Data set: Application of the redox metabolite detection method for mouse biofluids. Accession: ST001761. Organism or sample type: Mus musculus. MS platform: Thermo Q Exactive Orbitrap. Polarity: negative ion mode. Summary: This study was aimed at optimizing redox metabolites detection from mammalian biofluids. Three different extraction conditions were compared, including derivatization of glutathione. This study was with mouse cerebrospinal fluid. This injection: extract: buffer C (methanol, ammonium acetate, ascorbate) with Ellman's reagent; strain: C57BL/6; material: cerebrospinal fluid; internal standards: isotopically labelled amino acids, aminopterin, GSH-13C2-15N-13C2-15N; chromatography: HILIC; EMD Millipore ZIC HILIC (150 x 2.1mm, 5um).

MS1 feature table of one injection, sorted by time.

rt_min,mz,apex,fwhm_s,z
9.32,297.883,1.7e5,4,-
9.32,230.980,1.4e5,4,1
9.32,237.124,1.1e5,6,-
9.32,249.025,1.1e5,4,-
9.32,359.066,1.1e5,6,-
9.32,387.067,9.0e4,3,-
9.32,362.051,8.7e4,4,-
9.34,396.998,1.1e5,22,-
9.35,392.053,2.2e5,15,-
9.35,386.066,1.8e5,17,-
9.35,297.048,1.6e5,373,-
9.35,96.977,1.1e5,12,-
9.35,419.010,8.0e4,4,-
9.35,402.049,7.5e4,4,-
9.35,377.043,7.3e4,12,-
9.35,312.173,7.1e4,4,-
9.35,389.004,6.7e4,6,-
9.35,488.205,5.2e4,4,-
9.37,117.019,4.1e5,16,-
9.37,171.140,3.2e5,76,-
9.37,223.028,1.5e5,4,-
9.37,309.018,1.2e5,10,1
9.37,282.252,1.0e5,12,-
9.37,229.958,6.6e4,4,-
9.37,390.017,6.3e4,4,-
9.37,408.060,5.7e4,7,-
9.37,436.024,5.7e4,32,-
9.37,339.995,5.2e4,4,-
9.39,119.035,3.7e5,19,-
9.39,278.999,2.9e5,18,-
9.39,396.971,2.2e5,4,-
9.39,369.057,1.9e5,18,-
9.39,87.045,1.8e5,73,-
9.39,349.042,1.7e5,21,-
9.39,395.020,1.2e5,6,-
9.39,264.161,1.1e5,6,-
9.39,157.087,1.1e5,113,-
9.39,134.047,8.7e4,6,-
9.39,587.050,8.5e4,15,-
9.39,337.090,8.0e4,12,-
9.39,226.018,7.9e4,3,-
9.39,313.998,7.0e4,4,-
9.39,345.045,6.0e4,18,-
9.39,471.026,5.7e4,4,-
9.39,551.071,5.5e4,4,-
9.39,317.032,5.5e4,4,-
9.39,356.977,5.4e4,6,-
9.39,265.083,5.3e4,6,-
9.39,228.205,5.3e4,4,-
9.39,409.008,5.0e4,9,-
9.42,341.110,1.0e6,13,-
9.42,337.998,4.5e5,13,-
9.42,201.021,3.8e5,13,-
9.42,80.965,2.3e5,76,-
9.42,241.217,1.6e5,8,-
9.42,233.155,1.5e5,215,-
9.42,123.902,1.5e5,18,-
9.42,151.040,1.4e5,33,-
9.42,116.983,1.3e5,12,-
9.42,407.045,1.2e5,15,1
9.42,100.041,7.1e4,19,-
9.42,319.048,5.9e4,4,-
9.42,247.046,5.8e4,4,-
9.42,277.057,5.7e4,14,-
9.42,290.991,5.6e4,4,-
9.42,394.064,5.3e4,4,-
9.44,362.993,9.3e4,4,-
9.44,365.993,7.6e4,6,-
9.44,138.986,7.8e5,6,-
9.44,260.993,7.5e5,3,1
9.44,229.987,6.5e5,3,-
9.44,276.987,4.5e5,3,-
9.44,350.976,3.7e5,3,-
9.44,391.033,3.6e5,6,-
9.44,155.000,3.6e5,6,-
9.44,321.985,3.4e5,3,-
9.44,110.991,3.3e5,6,-
9.44,416.947,2.5e5,3,1
9.44,592.980,2.1e5,3,-
9.44,275.013,2.0e5,3,-
9.44,332.063,1.7e5,4,-
9.44,390.037,1.4e5,3,-
9.44,398.957,1.3e5,3,-
9.44,163.025,1.2e5,9,-
9.44,303.975,1.1e5,3,-
9.44,539.025,1.1e5,3,-
9.44,74.991,9.6e4,16,-
9.44,275.980,9.1e4,3,-
9.44,235.171,9.0e4,47,-
9.44,374.054,8.7e4,4,-
9.44,305.052,8.5e4,18,-
9.44,614.964,7.8e4,5,-
9.44,261.980,7.3e4,6,-
9.44,381.970,6.9e4,6,-
9.44,390.999,6.6e4,3,-
9.44,625.951,6.6e4,3,-
9.44,410.960,6.1e4,6,-
9.44,533.059,5.8e4,3,-
9.44,299.880,5.4e4,6,-
9.46,365.976,8.8e4,6,-
9.47,173.010,5.0e5,77,-
9.47,286.920,2.6e5,56,-
9.47,279.940,2.5e5,15,-
9.47,251.052,1.7e5,18,-
9.47,342.113,1.3e5,13,1
9.47,118.041,8.9e4,31,-
9.47,389.004,7.6e4,4,-
9.47,339.002,7.0e4,8,-
9.47,228.205,5.9e4,4,-
9.49,168.082,1.3e5,19,-
9.49,278.002,8.3e4,9,-
9.49,122.025,7.2e4,48,-
9.49,175.053,7.2e4,7,-
9.49,249.025,5.1e4,12,-
9.52,327.034,2.1e5,21,1
9.54,790.942,9.7e5,4,1
9.54,570.999,6.2e5,4,1
9.54,229.987,2.5e5,4,-
9.54,389.034,2.2e5,21,-
9.54,276.987,1.7e5,4,-
9.54,321.985,1.5e5,4,-
9.54,321.047,1.2e5,33,-
9.54,157.014,1.2e5,6,-
9.54,175.009,1.0e5,7,-
9.54,539.025,9.2e4,3,-
9.54,229.977,9.1e4,3,-
9.54,277.995,7.5e4,4,-
9.54,459.906,6.6e4,26,-
9.54,352.014,6.5e4,3,-
9.54,194.991,5.8e4,11,-
9.54,232.946,5.2e4,6,-
9.54,275.979,5.2e4,4,-
9.56,426.938,5.9e5,4,1
9.56,260.993,2.4e5,4,-
9.56,350.976,1.3e5,4,-
9.56,365.976,5.3e4,5,-
9.57,135.971,8.5e5,36,-
9.57,295.886,2.3e5,13,-
9.57,155.000,1.8e5,9,-
9.57,88.004,1.7e5,75,-
9.57,416.948,1.3e5,4,-
9.57,288.918,1.2e5,46,-
9.57,399.981,1.1e5,15,-
9.57,592.981,1.0e5,5,-
9.57,275.013,1.0e5,5,-
9.57,362.994,9.2e4,4,-
9.57,197.021,8.0e4,17,-
9.57,365.994,6.7e4,5,-
9.57,103.004,5.8e4,12,-
9.57,144.030,5.3e4,11,-
9.57,125.900,5.2e4,6,-
9.59,171.103,1.2e5,31,-
9.59,200.986,1.1e5,20,-
9.59,320.063,9.4e4,24,-
9.59,142.999,9.1e4,27,-
9.59,239.060,8.9e4,35,-
9.59,212.003,6.8e4,26,-
9.59,112.012,6.4e4,11,-
9.62,92.022,6.1e4,26,-
9.62,109.041,5.2e4,11,-
9.64,261.150,9.8e4,28,-
9.64,205.160,7.8e4,27,-
9.64,158.127,6.6e4,30,-
9.64,156.943,5.3e4,9,-
9.67,174.041,4.2e5,14,1
9.67,369.005,6.7e4,18,-
9.69,592.982,9.8e4,3,-
9.69,379.008,5.2e4,3,-
9.69,110.991,1.0e6,6,-
9.69,277.996,1.0e6,3,-
9.69,91.022,8.8e5,8,-
9.69,364.992,6.4e5,3,1
9.69,275.980,6.0e5,3,-
9.69,303.976,4.5e5,3,-
9.69,122.991,4.4e5,6,-
9.69,398.958,4.3e5,3,-
9.69,261.981,3.8e5,3,-
9.69,416.949,3.7e5,3,-
9.69,365.977,2.4e5,3,-
9.69,275.014,2.3e5,3,-
9.69,362.995,2.3e5,3,-
9.69,393.051,2.1e5,3,-
9.69,391.035,2.1e5,3,-
9.69,409.045,2.0e5,3,-
9.69,107.992,1.9e5,6,-
9.69,381.971,1.5e5,3,-
9.69,586.995,1.5e5,3,-
9.69,410.962,1.3e5,3,-
9.69,104.036,1.2e5,14,-
9.69,193.008,1.1e5,6,-
9.69,197.977,9.9e4,21,-
9.69,292.966,8.9e4,3,-
9.69,151.994,8.5e4,27,-
9.69,343.969,8.4e4,3,-
9.69,531.946,8.3e4,3,-
9.69,102.028,7.9e4,11,-
9.69,225.100,7.1e4,10,-
9.69,228.997,7.0e4,7,-
9.69,302.053,6.5e4,20,-
9.69,179.056,6.4e4,27,-
9.69,226.018,6.0e4,8,-
9.69,166.044,5.3e4,17,-
9.72,152.060,3.5e5,14,-
9.72,76.970,3.0e5,73,-
9.72,143.072,7.9e4,223,-
9.72,146.046,6.7e4,18,-
9.74,96.978,1.1e5,17,-
9.77,115.077,4.7e5,57,-
9.77,112.988,2.0e5,15,-
9.77,100.041,7.4e4,12,-
9.77,366.069,6.8e4,23,-
9.77,134.048,5.0e4,14,-
9.79,213.982,1.9e5,33,-
9.79,146.018,5.8e4,26,-
9.79,198.955,5.1e4,12,-
9.81,261.073,1.1e5,12,-
9.82,138.986,8.3e5,6,-
9.82,260.993,6.7e5,3,1
9.82,570.999,5.3e5,3,1
9.82,229.987,4.7e5,3,-
9.82,359.043,3.7e5,3,1
9.82,350.976,3.4e5,3,-
9.82,276.988,3.3e5,3,-
9.82,364.992,3.0e5,3,-
9.82,321.985,3.0e5,3,-
9.82,416.948,2.1e5,3,-
9.82,362.994,1.9e5,3,-
9.82,365.993,1.7e5,3,-
9.82,586.994,1.5e5,3,-
9.82,275.013,1.3e5,3,-
9.82,365.976,1.2e5,4,-
9.82,332.063,1.2e5,3,-
9.82,303.975,1.1e5,3,-
9.82,398.957,1.1e5,5,-
9.82,592.981,1.1e5,3,-
9.82,199.991,1.0e5,14,-
9.82,253.002,8.8e4,3,-
9.82,358.048,8.3e4,3,-
9.82,98.025,7.5e4,34,-
9.82,275.980,7.2e4,3,-
9.82,410.960,7.2e4,3,-
9.82,156.943,6.8e4,12,-
9.82,192.973,5.6e4,12,-
9.82,154.948,5.4e4,15,-
9.84,145.015,1.0e6,23,-
9.84,127.999,1.8e5,57,-
9.84,197.996,7.7e4,12,-
9.84,307.065,5.5e4,12,-
9.84,561.971,5.4e4,24,-
9.84,88.041,5.3e4,20,-
9.84,213.186,5.1e4,12,-
9.84,146.025,5.1e4,27,-
9.86,381.982,5.1e5,40,1
9.86,506.059,1.0e5,15,-
9.87,101.025,9.0e5,18,-
9.87,137.041,2.9e5,12,-
9.87,183.971,2.0e5,14,-
9.87,428.951,2.0e5,24,-
9.87,116.035,6.2e4,12,-
9.89,99.009,7.0e5,10,-
9.89,213.002,9.8e4,17,-
9.89,137.036,6.0e4,12,-
9.92,131.083,1.1e5,16,-
9.92,336.980,5.2e4,11,-
9.92,252.995,5.0e4,15,-
9.94,359.043,5.3e5,3,1
9.94,332.063,2.3e5,5,-
9.94,592.980,1.5e5,3,-
9.94,373.039,1.4e5,3,-
9.94,358.047,1.4e5,3,-
9.94,409.009,6.1e4,7,-
9.94,135.971,8.5e5,10,-
9.94,277.996,8.3e5,3,-
9.94,138.020,8.1e5,10,-
9.94,122.991,7.3e5,6,-
9.94,275.980,7.3e5,3,-
9.94,393.050,5.8e5,5,-
9.94,364.992,5.5e5,3,-
9.94,273.976,5.0e5,3,-
9.94,98.743,5.0e5,4,-
9.94,303.975,4.9e5,3,-
9.94,261.981,4.8e5,3,-
9.94,398.957,4.7e5,3,-
9.94,151.981,4.2e5,4,-
9.94,379.967,3.9e5,21,-
9.94,106.996,3.7e5,63,-
9.94,123.999,3.4e5,8,-
9.94,365.976,3.4e5,3,-
9.94,351.058,3.3e5,3,-
9.94,365.993,2.8e5,3,-
9.94,220.179,2.8e5,18,-
9.94,416.948,2.8e5,4,-
9.94,232.974,2.7e5,3,-
9.94,275.013,2.7e5,4,-
9.94,175.016,2.6e5,4,-
9.94,641.947,2.5e5,3,-
9.94,227.961,2.3e5,18,-
9.94,362.994,2.2e5,4,-
9.94,185.969,2.1e5,4,-
9.94,197.007,1.9e5,6,-
9.94,171.988,1.8e5,4,-
9.94,193.008,1.8e5,4,-
9.94,382.966,1.8e5,29,-
9.94,278.983,1.8e5,2,-
9.94,201.021,1.5e5,6,-
9.94,392.053,1.4e5,5,-
9.94,410.960,1.4e5,4,-
9.94,381.971,1.3e5,2,-
9.94,390.049,1.1e5,3,-
9.94,274.057,1.1e5,6,-
9.94,266.981,9.1e4,18,-
9.94,608.975,8.5e4,4,-
9.94,288.976,8.3e4,12,-
9.94,74.991,8.1e4,354,-
9.94,443.980,7.9e4,20,-
9.94,594.981,7.7e4,3,-
9.94,380.048,7.2e4,21,-
9.94,330.048,6.9e4,3,-
9.94,184.961,6.8e4,7,-
9.94,234.991,6.4e4,4,-
9.96,531.944,5.0e4,6,-
9.97,101.025,1.1e6,7,-
9.97,135.030,8.8e5,9,-
9.97,117.020,4.8e5,23,-
9.97,175.032,4.3e5,6,-
9.97,707.960,2.8e5,11,-
9.97,171.007,1.4e5,15,-
9.97,96.978,1.2e5,16,-
9.97,243.481,8.3e4,20,-
9.97,253.002,8.2e4,6,-
9.97,471.026,7.3e4,6,-
9.97,297.153,5.3e4,5,-
9.97,441.181,5.1e4,10,-
9.99,89.025,6.5e5,12,-
9.99,335.976,3.7e5,24,-
9.99,218.031,3.7e5,53,-
9.99,580.957,3.6e5,24,1
9.99,299.039,1.1e5,28,-
9.99,131.035,9.5e4,71,-
9.99,239.116,9.2e4,15,-
9.99,166.055,7.3e4,47,-
9.99,269.249,6.3e4,41,-
9.99,228.206,5.3e4,11,-
10.01,505.014,1.2e5,13,-
10.03,579.964,6.1e5,26,-
10.03,152.981,3.3e5,24,-
10.03,289.983,1.0e5,21,-
10.03,337.042,9.2e4,8,-
10.03,390.983,9.0e4,27,-
10.03,166.044,8.4e4,8,-
10.03,380.970,6.0e4,12,-
10.03,293.998,5.3e4,7,-
10.05,571.001,8.5e5,4,1
10.05,393.051,5.2e5,4,1
10.05,586.995,3.7e5,11,1
10.05,359.045,3.5e5,4,-
10.05,374.044,3.3e5,4,-
10.05,332.064,2.4e5,4,-
10.05,427.942,1.9e5,4,-
10.05,428.935,1.7e5,4,-
10.05,398.958,1.0e5,4,-
10.05,302.053,6.1e4,8,-
10.07,504.011,6.1e5,16,-
10.07,95.980,1.8e5,78,-
10.07,129.092,1.6e5,72,-
10.07,147.024,1.2e5,17,-
10.07,185.010,1.0e5,30,-
10.07,154.981,9.1e4,29,-
10.07,343.018,8.3e4,17,1
10.07,290.992,8.2e4,7,-
10.07,505.033,6.7e4,17,-
10.07,102.028,6.7e4,30,-
10.07,426.008,5.9e4,18,-
10.07,387.069,5.0e4,11,-
10.07,522.022,5.0e4,13,-
10.09,311.983,1.7e5,19,-
10.09,366.991,8.6e4,34,-
10.10,130.023,7.2e5,29,-
10.10,117.020,6.6e5,24,-
10.10,405.030,4.1e5,29,-
10.10,71.014,3.7e5,34,-
10.10,193.024,3.1e5,29,-
10.10,294.994,1.8e5,32,-
10.10,101.061,1.7e5,197,-
10.10,251.018,1.6e5,28,1
10.10,191.029,1.6e5,17,-
10.10,147.035,1.5e5,15,-
10.10,96.978,1.1e5,28,-
10.10,208.047,1.1e5,21,-
10.10,304.990,1.1e5,15,-
10.10,129.024,1.0e5,13,-
10.10,358.995,8.9e4,27,-
10.10,116.983,8.8e4,42,-
10.10,306.969,8.3e4,32,-
10.10,427.012,5.7e4,26,-
10.14,441.051,2.4e5,25,1
10.14,130.999,2.3e5,31,-
10.14,274.106,1.4e5,11,-
10.14,112.012,1.4e5,33,-
10.14,217.017,1.4e5,23,-
